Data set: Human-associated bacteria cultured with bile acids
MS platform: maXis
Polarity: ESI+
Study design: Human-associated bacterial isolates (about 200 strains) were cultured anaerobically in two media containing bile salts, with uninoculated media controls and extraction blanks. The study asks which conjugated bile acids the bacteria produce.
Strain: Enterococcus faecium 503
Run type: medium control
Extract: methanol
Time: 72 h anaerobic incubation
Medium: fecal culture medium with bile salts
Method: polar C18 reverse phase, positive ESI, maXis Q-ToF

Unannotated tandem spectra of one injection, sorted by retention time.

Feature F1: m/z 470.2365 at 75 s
<mz_values>97.0302 112.0525 141.1070 147.0774 152.0571 171.0765 197.1042 214.1305 226.1221 311.1743 313.1523 427.2434 455.2346 456.2390</mz_values>
<intensity_values>87.8 72.7 66.3 73.2 56.4 62.2 81.4 85.4 62.2 57.0 67.4 87.2 100.0 73.2</intensity_values>

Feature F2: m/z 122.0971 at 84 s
<mz_values>77.0389 79.0546 80.0579 80.9331 90.0433 91.0542 95.0486 96.9957 103.0544 104.0596 105.0477 105.0701 106.0749 120.0802</mz_values>
<intensity_values>34.2 65.9 4.8 7.0 4.8 5.4 19.0 5.9 94.4 10.9 30.6 100.0 33.6 5.2</intensity_values>

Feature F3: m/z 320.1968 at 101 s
<mz_values>110.0724 116.0703 126.0925 136.0733 141.1056 158.0589 159.0932 183.1515 217.1275 231.1299 244.1663 254.0495 267.1380 296.3115</mz_values>
<intensity_values>15.4 20.5 13.9 16.6 15.0 11.5 100.0 33.8 14.6 12.9 47.9 12.3 11.5 17.0</intensity_values>

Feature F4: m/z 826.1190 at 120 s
<mz_values>144.0814 188.0714 205.0962 428.9917 590.9274 602.2364 606.9507 621.9694 622.0288 623.0330 624.0274 794.3184</mz_values>
<intensity_values>6.6 27.5 15.3 4.1 4.1 4.5 6.5 4.8 100.0 13.1 4.6 4.1</intensity_values>

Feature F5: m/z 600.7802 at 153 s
<mz_values>86.0975 116.0714 120.0819 171.0779 173.0932 174.0951 177.1030 188.1028 284.1577 286.1397 460.2585 488.2583 541.2264 542.2321</mz_values>
<intensity_values>18.7 8.9 11.7 30.6 100.0 10.1 13.4 17.6 12.4 16.9 13.3 14.3 24.5 10.9</intensity_values>

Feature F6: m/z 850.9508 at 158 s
<mz_values>284.1222 357.2116 415.2278 422.2092 456.2183 525.3065 537.3037 553.3135 625.3030 644.0051 715.3528 748.1292 771.3425 848.4167</mz_values>
<intensity_values>37.7 24.9 18.7 23.3 19.8 19.5 30.1 41.2 28.2 100.0 22.8 21.1 21.1 22.8</intensity_values>

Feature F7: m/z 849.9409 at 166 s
<mz_values>183.1501 211.1416 337.1847 415.2329 422.2057 423.2074 507.2954 535.2849 536.2831 644.0197 845.9024 846.4144 846.9141 847.3952</mz_values>
<intensity_values>84.0 57.0 25.7 53.5 100.0 47.6 27.0 67.0 26.5 49.5 96.2 99.7 46.2 27.8</intensity_values>

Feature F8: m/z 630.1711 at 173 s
<mz_values>85.0282 86.0996 110.0722 177.0567 301.0646 303.0864 304.0849 325.0729 331.1005 401.0824 476.1166 483.1101 487.1298 569.9215</mz_values>
<intensity_values>11.0 14.6 11.8 12.3 17.5 100.0 18.2 18.1 71.1 19.1 30.3 24.4 15.6 11.0</intensity_values>

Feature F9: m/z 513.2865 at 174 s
<mz_values>84.0460 86.0974 120.0811 126.0545 171.1487 209.0899 227.1018 245.1141 342.1835 356.6998 358.2127 375.2387 427.2741 455.2663</mz_values>
<intensity_values>15.8 18.9 38.2 13.0 20.6 8.7 14.0 100.0 28.9 8.6 11.3 11.0 14.8 30.4</intensity_values>

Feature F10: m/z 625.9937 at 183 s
<mz_values>86.0996 540.0045 541.0121 622.0308 623.0301 624.0355</mz_values>
<intensity_values>6.2 5.7 4.6 22.4 100.0 10.6</intensity_values>

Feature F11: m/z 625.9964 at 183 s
<mz_values>541.0060 622.0291 623.0319 624.0385</mz_values>
<intensity_values>5.8 24.4 100.0 16.8</intensity_values>

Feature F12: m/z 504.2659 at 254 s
<mz_values>140.1175 229.1536 307.1532 356.0995 396.1328 422.2475 436.2067 440.0670 450.2372 458.2642 470.8683 476.1580 486.2616 504.2620</mz_values>
<intensity_values>5.2 4.3 4.3 4.5 4.0 6.0 4.5 4.0 4.7 4.9 4.6 4.7 8.5 100.0</intensity_values>

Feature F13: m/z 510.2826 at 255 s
<mz_values>242.8739 250.8970 264.1746 290.1461 295.0064 302.9305 396.9429 452.5512 456.2461 457.2524 474.2571 504.2761 508.2580 510.2840</mz_values>
<intensity_values>6.0 4.9 5.0 6.7 5.0 7.9 5.7 7.5 10.8 6.1 7.8 4.8 7.0 100.0</intensity_values>

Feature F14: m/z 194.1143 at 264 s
<mz_values>77.0401 79.9473 80.0597 102.9721 105.0730 107.0501 120.0466 120.9832 132.9244 134.9468 135.0448 136.0471 181.1362</mz_values>
<intensity_values>5.3 4.9 10.4 6.0 6.2 39.7 9.2 5.1 6.9 7.1 100.0 9.3 4.9</intensity_values>

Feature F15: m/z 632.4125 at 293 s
<mz_values>355.2638 356.2677 357.2698 373.2744 374.2774 428.2681 431.2796 432.2793 447.2417 465.2532 466.2567 483.2626</mz_values>
<intensity_values>100.0 24.7 4.6 17.5 4.2 4.0 11.1 4.2 19.0 26.5 6.6 7.1</intensity_values>

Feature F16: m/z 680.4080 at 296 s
<mz_values>355.2640 356.2638 373.2728 374.2747 440.2892 448.2399 465.2596 583.2325 614.9037 623.4138 624.3859 632.4128 651.3757 651.8839</mz_values>
<intensity_values>100.0 21.9 41.4 12.2 5.9 6.8 9.8 5.7 5.6 11.1 9.0 26.9 7.9 5.6</intensity_values>

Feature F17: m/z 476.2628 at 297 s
<mz_values>214.1750 245.1522 355.2641 429.2285 431.2769 432.2827 447.2396 448.2480 453.2647 456.2448 465.2531 466.2570 467.2482 469.2301</mz_values>
<intensity_values>5.5 8.6 83.1 9.7 10.0 12.6 46.9 31.5 11.2 9.0 100.0 17.8 8.8 5.9</intensity_values>

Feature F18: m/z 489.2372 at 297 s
<mz_values>80.9487 82.9436 179.0362 384.7013 390.4199 411.2167 429.2297 431.2757 447.2396 448.2368 453.2633 456.7531 465.2551 483.2640</mz_values>
<intensity_values>28.7 12.7 10.9 13.1 10.5 12.9 19.4 100.0 47.3 14.1 14.7 12.3 99.2 29.1</intensity_values>

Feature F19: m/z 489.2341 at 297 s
<mz_values>80.9493 90.9793 411.2177 429.2246 431.2688 432.2821 433.2375 447.2433 451.2390 453.2578 456.7462 465.2534 466.2579 483.2540</mz_values>
<intensity_values>14.8 9.3 11.4 15.6 21.9 15.4 15.6 34.7 12.8 33.3 9.3 100.0 23.1 11.6</intensity_values>

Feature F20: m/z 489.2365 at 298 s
<mz_values>80.9475 179.0356 317.0796 411.2169 429.2389 430.2338 432.2823 447.2390 449.2717 453.2574 454.2618 456.2542 465.2542 483.2590</mz_values>
<intensity_values>79.8 15.8 14.1 27.0 24.3 16.1 24.6 76.4 14.8 39.9 14.8 14.4 100.0 18.7</intensity_values>

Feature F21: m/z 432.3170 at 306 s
<mz_values>76.0387 85.0309 122.1109 147.1185 217.1573 267.0601 294.2108 321.2599 326.0348 339.2630 346.0927 414.2956 415.2972 429.2617</mz_values>
<intensity_values>63.7 79.7 76.8 58.0 79.7 66.6 59.4 85.5 59.4 100.0 72.4 81.1 66.6 73.9</intensity_values>

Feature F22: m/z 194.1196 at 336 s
<mz_values>107.0499 108.0586 133.0596 135.0438 136.0489 136.1039 151.1241 155.0011 177.0808 194.1180</mz_values>
<intensity_values>24.8 9.1 6.4 100.0 27.2 5.8 6.9 4.8 5.6 6.9</intensity_values>

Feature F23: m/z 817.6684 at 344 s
<mz_values>169.0167 184.0746 187.0818 216.0444 319.1481 410.8828 413.0023 430.9373 437.1917 521.6669 544.8369 549.9765 604.7365 724.0111</mz_values>
<intensity_values>8.3 100.0 8.9 14.5 8.0 8.5 10.3 9.1 8.3 10.5 14.1 11.2 8.7 9.6</intensity_values>

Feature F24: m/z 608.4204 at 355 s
<mz_values>215.1799 339.2711 357.2793 358.2842 431.2481 432.2526 449.2596 450.2594 467.2682 468.2746</mz_values>
<intensity_values>4.2 6.2 100.0 30.6 18.8 4.7 24.0 7.3 19.8 4.5</intensity_values>

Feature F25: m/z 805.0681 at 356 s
<mz_values>415.2829 416.2863 433.2935</mz_values>
<intensity_values>100.0 21.2 15.7</intensity_values>

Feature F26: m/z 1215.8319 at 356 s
<mz_values>431.2560 437.2654 823.5399 824.5428 825.5426 829.5568 830.5580</mz_values>
<intensity_values>5.3 10.3 100.0 55.8 17.0 16.1 4.7</intensity_values>

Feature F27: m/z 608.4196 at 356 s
<mz_values>339.2679 357.2795 358.2831 412.2726 421.2756 431.2509 449.2598 450.2626 467.2693</mz_values>
<intensity_values>4.4 100.0 32.1 4.3 4.6 13.3 19.9 7.1 13.2</intensity_values>

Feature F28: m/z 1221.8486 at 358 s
<mz_values>437.2649 438.2706 823.5366 824.5441 825.5440 826.5506 829.5558 830.5590 831.5592</mz_values>
<intensity_values>54.1 18.0 5.5 13.2 20.7 6.5 100.0 48.8 9.8</intensity_values>

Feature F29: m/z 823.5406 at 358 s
<mz_values>415.2762 431.2534 432.2400 437.2667 449.2540 450.2610 451.2582 468.2715 611.8790 627.3932 627.8953 628.3927 628.9045 823.5344</mz_values>
<intensity_values>9.5 30.8 8.0 30.9 31.8 11.9 8.8 16.5 7.1 12.3 9.6 10.0 7.9 100.0</intensity_values>

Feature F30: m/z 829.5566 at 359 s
<mz_values>184.0732 415.2797 433.3014 437.1959 437.2643 438.2667 439.1982 439.2726 757.5058 758.5230 826.5443 829.5477</mz_values>
<intensity_values>4.0 12.3 5.8 36.1 100.0 26.3 4.1 9.2 5.0 4.2 7.4 31.1</intensity_values>

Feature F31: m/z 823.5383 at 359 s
<mz_values>186.0801 200.9455 373.1954 431.2448 437.1829 437.2620 449.2634 450.2711 467.2676 619.3802 624.8330 627.4062 627.8937 823.5375</mz_values>
<intensity_values>5.8 6.5 5.8 14.6 6.7 21.0 8.8 6.3 14.7 7.0 6.5 12.2 11.1 100.0</intensity_values>

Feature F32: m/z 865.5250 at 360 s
<mz_values>82.9498 199.0217 199.0711 431.2487 437.2622 439.2805 458.2770 473.2401 474.2455 475.2429 487.2432 615.3428 806.6080 842.5145</mz_values>
<intensity_values>12.6 6.6 5.6 6.2 26.9 7.1 6.2 100.0 35.0 41.0 7.1 6.8 6.0 7.7</intensity_values>

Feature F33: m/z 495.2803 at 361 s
<mz_values>79.0607 212.0943 273.0688 341.1813 349.1416 395.2304 402.2427 410.1840 414.0114 435.2227 435.2952 437.2661 449.2826 467.2545</mz_values>
<intensity_values>11.2 9.1 8.0 11.0 7.3 10.6 7.8 7.1 8.0 10.6 9.1 100.0 10.6 9.3</intensity_values>

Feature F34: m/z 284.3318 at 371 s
<mz_values>80.9486 82.9482 90.9740 107.0844 109.0763 153.1501 188.1033 189.0354 243.1403 282.1808 284.3349</mz_values>
<intensity_values>10.5 7.7 5.7 8.1 9.6 9.1 9.1 10.5 16.7 8.4 100.0</intensity_values>

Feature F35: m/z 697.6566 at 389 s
<mz_values>149.1285 184.0718 197.0795 217.0152 226.9497 228.9532 263.1371 294.8650 329.2375 360.3237 415.2867 491.7889 582.8841 651.0882</mz_values>
<intensity_values>9.8 38.8 11.7 10.6 12.7 10.3 14.4 13.9 10.3 100.0 10.6 12.2 12.5 11.5</intensity_values>

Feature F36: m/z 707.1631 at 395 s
<mz_values>86.0988 90.9762 98.9829 184.0740 185.0797 200.9458 216.9140 226.9481 310.9275 502.5041 565.5220 668.9635 707.1703</mz_values>
<intensity_values>4.6 8.3 6.9 100.0 17.7 4.7 4.3 11.4 6.1 4.7 5.0 4.3 18.7</intensity_values>

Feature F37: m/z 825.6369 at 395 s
<mz_values>86.0956 184.0736 268.9492 420.9035 604.3610 640.5963 642.5733 643.5825 644.5984 764.5903 766.5705 767.5747 825.6461</mz_values>
<intensity_values>8.5 100.0 4.2 6.3 4.1 7.7 17.3 6.4 6.8 6.1 19.1 4.7 6.6</intensity_values>

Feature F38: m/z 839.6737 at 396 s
<mz_values>90.9797 184.0741 362.9236 430.9234 652.5933 653.5899 654.6186 656.5914 657.5956 658.6135 778.5988 780.5878 781.5870 782.5880</mz_values>
<intensity_values>9.7 100.0 12.4 13.5 10.0 10.7 22.5 87.7 33.8 13.7 17.8 72.6 28.6 19.9</intensity_values>

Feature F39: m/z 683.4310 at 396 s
<mz_values>90.9767 216.9239 226.9492 245.1180 344.2183 348.9152 355.0685 499.1579 530.8960 557.0081 614.3433 618.2971 681.3697 683.4374</mz_values>
<intensity_values>8.3 7.9 7.9 12.5 10.4 9.2 8.1 9.2 10.2 11.8 7.9 8.3 7.9 100.0</intensity_values>

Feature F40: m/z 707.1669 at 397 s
<mz_values>128.9507 158.9713 184.0736 185.0831 226.9531 376.0610 464.7130 506.9841 605.5289 658.3167 707.1727</mz_values>
<intensity_values>4.6 6.7 100.0 9.4 13.3 4.3 4.1 4.4 4.7 4.4 33.8</intensity_values>

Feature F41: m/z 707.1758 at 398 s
<mz_values>83.0605 125.1364 184.0739 185.0778 186.0782 201.9561 226.9510 369.2549 371.1586 646.5267 686.6425</mz_values>
<intensity_values>4.5 4.4 100.0 7.6 4.8 4.1 10.9 4.7 4.0 4.1 4.6</intensity_values>

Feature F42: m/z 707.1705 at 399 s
<mz_values>90.9767 104.1051 184.0748 185.0796 200.9523 238.9459 336.9326 502.4961 651.6958 707.1693</mz_values>
<intensity_values>4.5 5.5 100.0 9.3 12.2 4.4 4.2 4.3 5.0 16.3</intensity_values>

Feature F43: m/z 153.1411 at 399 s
<mz_values>96.0817 97.9926 98.0618 112.0973 123.1003 125.1086 127.0955 134.0960 153.1380</mz_values>
<intensity_values>9.5 4.2 3.5 4.2 2.4 8.2 5.5 3.4 100.0</intensity_values>

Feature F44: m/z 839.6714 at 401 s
<mz_values>86.0968 146.9832 184.0747 200.9511 204.0848 226.9530 362.9245 656.5914 657.5927 778.5927 780.5923 781.5954 782.6049 839.6614</mz_values>
<intensity_values>17.8 9.8 44.9 9.5 8.7 36.7 29.6 81.3 27.9 8.5 100.0 37.3 16.0 42.7</intensity_values>

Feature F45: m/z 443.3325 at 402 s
<mz_values>99.0421 99.0874 216.0633 223.1024 238.9505 311.1174 332.8651 387.1418 441.3153 443.3374</mz_values>
<intensity_values>10.0 14.0 6.9 14.5 22.9 9.5 7.9 7.7 9.2 100.0</intensity_values>

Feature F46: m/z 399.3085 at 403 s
<mz_values>86.0968 128.9535 142.9376 173.0158 184.0741 225.1434 233.0201 264.2730 283.1695 283.2674 311.3221 313.1665 397.2293 399.3102</mz_values>
<intensity_values>8.1 5.9 6.1 7.9 21.7 13.2 7.3 18.4 6.5 7.7 8.5 7.5 8.1 100.0</intensity_values>

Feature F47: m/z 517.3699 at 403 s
<mz_values>128.9552 139.0727 158.9641 184.8905 185.1520 226.9422 248.9925 253.8778 264.2701 285.2789 288.9661 428.2289 515.1953 517.3713</mz_values>
<intensity_values>7.4 8.4 12.6 17.7 7.8 9.5 7.8 16.4 17.0 9.3 8.0 7.8 7.6 100.0</intensity_values>

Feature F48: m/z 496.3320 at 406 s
<mz_values>83.0578 90.9781 158.9652 190.9036 226.8355 226.9564 283.2681 359.2572 384.0596 441.7132 471.2655 479.2806 494.3275 496.3306</mz_values>
<intensity_values>14.9 53.3 59.7 7.8 11.5 63.3 13.9 11.7 10.8 9.3 8.1 8.6 9.0 100.0</intensity_values>

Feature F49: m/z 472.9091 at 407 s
<mz_values>90.9717 128.9525 180.0040 200.9528 226.9576 237.1211 265.2127 278.9470 302.8601 332.0959 384.2501 443.2993 471.2794 471.3314</mz_values>
<intensity_values>9.6 11.3 10.0 100.0 8.6 9.8 9.3 8.3 9.1 9.1 8.3 13.5 10.0 22.8</intensity_values>

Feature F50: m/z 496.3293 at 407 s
<mz_values>83.0623 90.9767 102.0914 149.1317 158.9654 224.9793 226.8748 226.9525 256.2696 358.1687 443.8115 493.3066 494.5752 496.3254</mz_values>
<intensity_values>16.1 65.5 10.7 11.8 86.3 7.9 9.0 100.0 7.9 11.3 8.6 10.9 16.9 43.3</intensity_values>

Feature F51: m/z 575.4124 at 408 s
<mz_values>90.9775 113.0226 174.9574 184.8925 200.9518 245.0410 250.1644 252.8763 254.8980 455.7181 478.7590 517.3604 573.3821 575.4125</mz_values>
<intensity_values>14.8 8.2 9.2 11.2 26.2 7.9 7.7 10.1 9.7 15.7 7.0 6.6 8.1 100.0</intensity_values>

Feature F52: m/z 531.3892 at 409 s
<mz_values>90.9768 128.9552 156.9518 158.9634 161.1269 199.0259 228.1041 268.2620 283.2692 284.2696 324.9177 331.2209 398.1734 531.3867</mz_values>
<intensity_values>8.3 8.9 5.0 8.1 4.8 4.6 5.0 5.0 21.3 10.8 5.6 5.3 7.2 100.0</intensity_values>

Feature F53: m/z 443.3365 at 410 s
<mz_values>105.0699 145.0260 184.8905 222.9734 244.0479 324.9893 328.2257 373.1646 377.2427 441.3408 443.3373</mz_values>
<intensity_values>5.6 4.4 7.7 6.9 5.6 4.5 3.6 7.1 5.9 6.0 100.0</intensity_values>

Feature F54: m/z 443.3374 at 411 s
<mz_values>125.0025 128.9561 174.9919 238.9057 292.9981 305.1794 395.3752 399.0185 403.2978 426.2295 441.1621 441.3268 443.3357</mz_values>
<intensity_values>8.5 4.4 4.6 6.7 6.7 8.2 6.5 4.4 4.4 7.5 7.0 11.9 100.0</intensity_values>

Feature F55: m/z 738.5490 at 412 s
<mz_values>133.0864 158.9624 184.0745 186.0877 200.9437 226.9611 269.9997 366.1396 377.2414 396.9557 420.8188 535.2004 595.5812 738.5553</mz_values>
<intensity_values>6.8 7.3 27.0 5.4 5.5 11.2 5.0 5.6 6.3 4.6 5.6 8.3 5.0 100.0</intensity_values>

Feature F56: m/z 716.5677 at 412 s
<mz_values>90.9765 174.9518 184.0734 200.9511 242.9420 252.2681 264.2658 282.2777 310.9302 378.8203 506.5019 518.4933 577.5260 714.4818</mz_values>
<intensity_values>17.9 24.7 91.3 20.6 13.5 30.2 100.0 20.6 30.5 15.5 13.3 13.5 24.2 14.0</intensity_values>

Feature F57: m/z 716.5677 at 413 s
<mz_values>184.0726 200.9518 252.2690 264.2668 265.2772 282.2807 310.9301 378.9361 518.4858 536.4995 575.5036 577.5364 578.5184 714.4409</mz_values>
<intensity_values>100.0 21.2 43.8 88.6 28.7 12.6 65.0 13.5 28.2 28.4 13.5 18.7 20.5 18.2</intensity_values>

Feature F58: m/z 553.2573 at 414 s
<mz_values>210.0590 250.1769 264.2704 265.2743 282.2863 287.9264 420.1930 438.2744 458.3449 493.4209 536.5032 550.6285 551.6305 553.2545</mz_values>
<intensity_values>4.6 5.8 21.8 12.0 5.4 5.8 4.9 7.8 5.4 4.7 5.4 78.3 45.5 100.0</intensity_values>

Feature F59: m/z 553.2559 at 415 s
<mz_values>90.9755 158.9643 195.1715 226.9533 264.2690 265.2706 283.2733 419.1823 500.4786 506.4845 550.6350 551.3454 551.6329 553.2596</mz_values>
<intensity_values>3.9 5.3 4.0 4.7 21.9 5.0 3.7 9.6 3.8 4.4 69.0 3.9 30.5 100.0</intensity_values>

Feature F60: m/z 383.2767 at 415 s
<mz_values>128.9522 163.1464 184.0702 199.2218 218.1040 245.1179 246.0822 281.0435 343.2190 363.1730 364.3219 367.2229 383.2748</mz_values>
<intensity_values>4.0 3.5 10.9 3.4 4.4 5.2 5.4 7.3 4.0 4.0 5.4 5.4 100.0</intensity_values>
